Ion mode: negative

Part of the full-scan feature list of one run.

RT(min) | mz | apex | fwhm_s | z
4.30 | 352.065 | 8.1e0 | 4 | -
4.31 | 431.195 | 2.6e1 | 2 | -
4.32 | 581.190 | 5.3e1 | 3 | -
4.32 | 729.229 | 1.8e1 | 5 | -
4.32 | 725.197 | 1.4e1 | 4 | -
4.32 | 206.977 | 1.1e1 | 5 | -
4.32 | 607.097 | 6.1e0 | 4 | -
4.33 | 943.326 | 1.3e1 | 4 | -
4.33 | 115.921 | 9.7e0 | 6 | -
4.33 | 101.945 | 5.1e0 | 4 | -
4.34 | 778.273 | 1.8e1 | 7 | -
4.35 | 513.207 | 4.3e1 | 4 | -
4.35 | 102.951 | 2.4e1 | 19 | -
4.35 | 877.278 | 9.1e0 | 4 | -
4.35 | 518.156 | 3.2e1 | 5 | -
4.36 | 777.272 | 3.9e1 | 9 | -
4.36 | 262.863 | 5.9e0 | 3 | -
4.37 | 755.207 | 3.9e1 | 5 | -
4.37 | 761.279 | 2.1e1 | 4 | -
4.38 | 591.181 | 3.6e1 | 3 | -
4.38 | 431.093 | 1.6e1 | 3 | -
4.38 | 828.313 | 9.1e0 | 3 | -
4.38 | 103.919 | 8.8e0 | 4 | -
4.39 | 530.107 | 6.0e1 | 3 | -
4.39 | 481.087 | 2.3e1 | 4 | -
4.39 | 449.146 | 1.7e1 | 4 | -
4.39 | 784.162 | 6.1e0 | 3 | -
4.40 | 431.195 | 5.5e1 | 4 | 1
4.40 | 611.188 | 3.1e1 | 5 | -
4.40 | 697.185 | 2.9e1 | 4 | -
4.40 | 134.988 | 1.2e1 | 2 | -
4.40 | 484.118 | 9.1e0 | 3 | -
4.41 | 478.091 | 6.1e0 | 5 | -
4.41 | 473.177 | 1.4e1 | 3 | -
4.41 | 553.276 | 6.1e0 | 4 | -
4.44 | 581.186 | 4.4e1 | 4 | -
4.44 | 162.982 | 1.2e1 | 3 | -
4.44 | 223.071 | 1.1e1 | 5 | -
4.44 | 229.018 | 6.0e0 | 7 | -
4.45 | 329.143 | 5.5e1 | 3 | -
4.45 | 137.010 | 4.9e1 | 29 | -
4.45 | 522.209 | 3.2e1 | 4 | -
4.45 | 778.280 | 1.8e1 | 4 | -
4.45 | 223.063 | 1.7e1 | 4 | -
4.45 | 420.146 | 1.3e1 | 3 | -
4.46 | 117.932 | 1.0e1 | 3 | -
4.47 | 829.305 | 5.5e1 | 4 | -
4.47 | 145.927 | 9.7e0 | 2 | -
4.47 | 101.941 | 7.1e0 | 6 | -
4.49 | 162.987 | 1.2e1 | 7 | -
4.49 | 146.940 | 1.2e1 | 6 | -
4.49 | 112.988 | 9.1e0 | 5 | -
4.50 | 615.212 | 1.5e1 | 4 | -
4.52 | 385.147 | 5.0e1 | 3 | -
4.52 | 769.215 | 1.6e1 | 5 | -
4.52 | 462.034 | 1.0e1 | 5 | -
4.52 | 999.073 | 7.1e0 | 4 | -
4.52 | 1014.054 | 5.8e1 | 3 | -
4.52 | 532.985 | 5.0e1 | 3 | -
4.52 | 980.110 | 4.8e1 | 3 | 1
4.52 | 1012.053 | 4.4e1 | 3 | -
4.52 | 547.028 | 4.1e1 | 4 | -
4.53 | 739.199 | 3.2e1 | 6 | -
4.53 | 519.032 | 3.1e1 | 3 | -
4.53 | 152.899 | 3.1e1 | 3 | -
4.53 | 154.054 | 2.5e1 | 2 | -
4.54 | 461.043 | 1.1e1 | 3 | -
4.54 | 925.309 | 9.1e0 | 5 | -
4.55 | 838.119 | 8.1e0 | 3 | -
4.56 | 582.198 | 1.5e1 | 3 | -
4.56 | 918.152 | 1.5e1 | 3 | -
4.56 | 162.981 | 1.0e1 | 6 | -
4.57 | 825.288 | 2.7e1 | 2 | -
4.57 | 179.060 | 1.5e1 | 4 | -
4.59 | 611.196 | 2.1e1 | 3 | -
4.60 | 593.157 | 3.6e1 | 5 | 1
4.60 | 118.994 | 1.0e1 | 5 | -
4.61 | 680.071 | 3.7e1 | 2 | -
4.61 | 1158.303 | 2.6e1 | 3 | -
4.61 | 591.168 | 2.1e1 | 4 | -
4.62 | 681.084 | 4.2e1 | 4 | -
4.62 | 795.233 | 3.2e1 | 3 | -
4.62 | 613.138 | 2.8e1 | 4 | -
4.62 | 206.972 | 1.2e1 | 10 | -
4.63 | 646.137 | 3.6e1 | 3 | -
4.63 | 696.104 | 2.1e1 | 3 | -
4.64 | 975.375 | 3.5e1 | 4 | -
4.64 | 907.315 | 2.7e1 | 3 | -
4.64 | 100.935 | 9.1e0 | 9 | -
4.66 | 729.231 | 1.8e1 | 3 | -
4.66 | 492.103 | 1.2e1 | 3 | -
4.67 | 618.101 | 5.5e1 | 4 | -
4.67 | 164.071 | 1.2e1 | 3 | -
4.67 | 153.097 | 6.1e0 | 4 | -
4.68 | 183.015 | 1.7e1 | 5 | -
4.68 | 737.040 | 7.1e0 | 3 | -
4.68 | 474.151 | 1.6e1 | 3 | -
4.70 | 102.948 | 2.0e1 | 5 | -
4.70 | 778.293 | 5.1e0 | 5 | -
4.71 | 173.087 | 1.0e1 | 5 | -
4.72 | 834.210 | 2.1e1 | 3 | -
4.72 | 631.246 | 7.1e0 | 3 | -
4.74 | 369.025 | 3.5e1 | 3 | -
4.74 | 555.222 | 2.8e1 | 3 | -
4.74 | 269.105 | 2.5e1 | 4 | -
4.74 | 446.043 | 1.5e1 | 4 | -
4.74 | 102.952 | 2.3e1 | 5 | -
4.74 | 161.046 | 2.3e1 | 9 | -
4.74 | 134.994 | 1.1e1 | 5 | -
4.75 | 118.996 | 7.8e0 | 4 | -
4.75 | 761.286 | 7.1e0 | 6 | -
4.76 | 397.152 | 3.6e1 | 4 | -
4.76 | 587.209 | 7.1e0 | 2 | -
4.77 | 235.104 | 3.8e1 | 4 | -
4.77 | 103.923 | 1.2e1 | 14 | -
4.79 | 534.173 | 4.9e1 | 4 | -
4.79 | 551.201 | 3.0e1 | 4 | -
4.79 | 595.205 | 2.1e1 | 3 | -
4.79 | 542.011 | 6.0e1 | 3 | -
4.79 | 207.016 | 2.5e1 | 5 | -
4.79 | 807.285 | 2.1e1 | 4 | -
4.79 | 115.925 | 1.5e1 | 7 | -
4.80 | 519.072 | 3.8e1 | 3 | -
4.80 | 101.026 | 3.2e1 | 4 | -
4.80 | 371.119 | 2.5e1 | 5 | -
4.80 | 612.044 | 1.8e1 | 4 | -
4.80 | 587.986 | 1.7e1 | 4 | -
4.80 | 554.035 | 1.2e1 | 3 | -
4.80 | 651.181 | 1.1e1 | 6 | -
4.80 | 928.170 | 6.1e0 | 4 | -
4.81 | 193.053 | 5.3e1 | 10 | -
4.81 | 552.035 | 3.6e1 | 5 | -
4.81 | 559.062 | 3.3e1 | 3 | -
4.81 | 515.081 | 2.4e1 | 2 | -
4.81 | 1035.131 | 1.3e1 | 3 | -
4.81 | 145.934 | 1.1e1 | 3 | -
4.82 | 102.948 | 2.6e1 | 4 | -
4.82 | 539.342 | 2.0e1 | 4 | -
4.82 | 591.159 | 1.8e1 | 3 | -
4.82 | 162.895 | 1.0e1 | 3 | -
4.83 | 146.944 | 1.1e1 | 3 | -
4.83 | 566.025 | 7.1e0 | 3 | -
4.84 | 577.159 | 3.2e1 | 4 | -
4.85 | 511.113 | 3.0e1 | 3 | -
4.85 | 102.953 | 2.6e1 | 3 | -
4.85 | 477.068 | 2.5e1 | 2 | -
4.86 | 982.302 | 1.5e1 | 3 | -
4.86 | 118.993 | 7.1e0 | 6 | -
4.87 | 479.115 | 5.7e1 | 3 | -
4.88 | 195.070 | 2.8e1 | 5 | -
4.89 | 785.980 | 1.7e1 | 3 | -
4.90 | 807.052 | 3.2e1 | 3 | -
4.90 | 115.924 | 1.9e1 | 8 | -
4.90 | 1806.221 | 5.8e1 | 3 | 1
4.90 | 1077.145 | 5.5e1 | 3 | -
4.90 | 1058.177 | 5.5e1 | 3 | -
4.90 | 747.043 | 5.4e1 | 5 | -
4.90 | 1127.071 | 4.4e1 | 4 | 1
4.90 | 768.049 | 4.3e1 | 8 | -
4.90 | 739.070 | 4.2e1 | 5 | -
4.90 | 135.047 | 3.6e1 | 4 | -
4.90 | 780.035 | 3.5e1 | 4 | -
4.90 | 1095.120 | 3.1e1 | 5 | 1
4.90 | 781.057 | 2.3e1 | 3 | -
4.90 | 769.031 | 1.9e1 | 5 | -
4.90 | 193.012 | 1.7e1 | 5 | -
4.90 | 178.024 | 1.5e1 | 4 | -
4.90 | 437.183 | 1.2e1 | 3 | -
4.91 | 764.051 | 5.8e1 | 3 | 1
4.91 | 738.063 | 5.3e1 | 3 | -
4.91 | 741.072 | 4.5e1 | 6 | -
4.91 | 1468.155 | 4.1e1 | 4 | -
4.91 | 203.072 | 3.8e1 | 4 | -
4.91 | 1043.196 | 3.8e1 | 4 | -
4.91 | 151.043 | 3.0e1 | 3 | -
4.91 | 355.066 | 2.9e1 | 3 | -
4.91 | 751.068 | 2.6e1 | 5 | -
4.91 | 152.050 | 2.6e1 | 3 | -
4.91 | 1412.211 | 2.4e1 | 3 | -
4.91 | 1069.149 | 2.4e1 | 4 | -
4.91 | 713.138 | 2.0e1 | 4 | -
4.92 | 696.154 | 5.0e1 | 4 | -
4.92 | 823.298 | 3.7e1 | 5 | -
4.92 | 446.128 | 3.5e1 | 4 | -
4.92 | 433.111 | 3.5e1 | 5 | -
4.92 | 135.015 | 2.1e1 | 3 | -
4.93 | 357.135 | 5.1e1 | 6 | -
4.93 | 699.114 | 4.4e1 | 8 | 1
4.93 | 342.114 | 4.4e1 | 5 | -
4.93 | 477.074 | 2.4e1 | 3 | -
4.93 | 1098.098 | 1.5e1 | 3 | -
4.93 | 372.118 | 1.5e1 | 5 | -
4.94 | 617.048 | 3.2e1 | 7 | -
4.94 | 489.957 | 2.5e1 | 6 | -
4.94 | 848.986 | 2.3e1 | 3 | -
4.94 | 831.974 | 2.3e1 | 6 | -
4.95 | 467.162 | 4.8e1 | 4 | -
4.95 | 351.161 | 4.6e1 | 7 | -
4.95 | 137.011 | 4.4e1 | 24 | -
4.95 | 457.007 | 3.1e1 | 4 | -
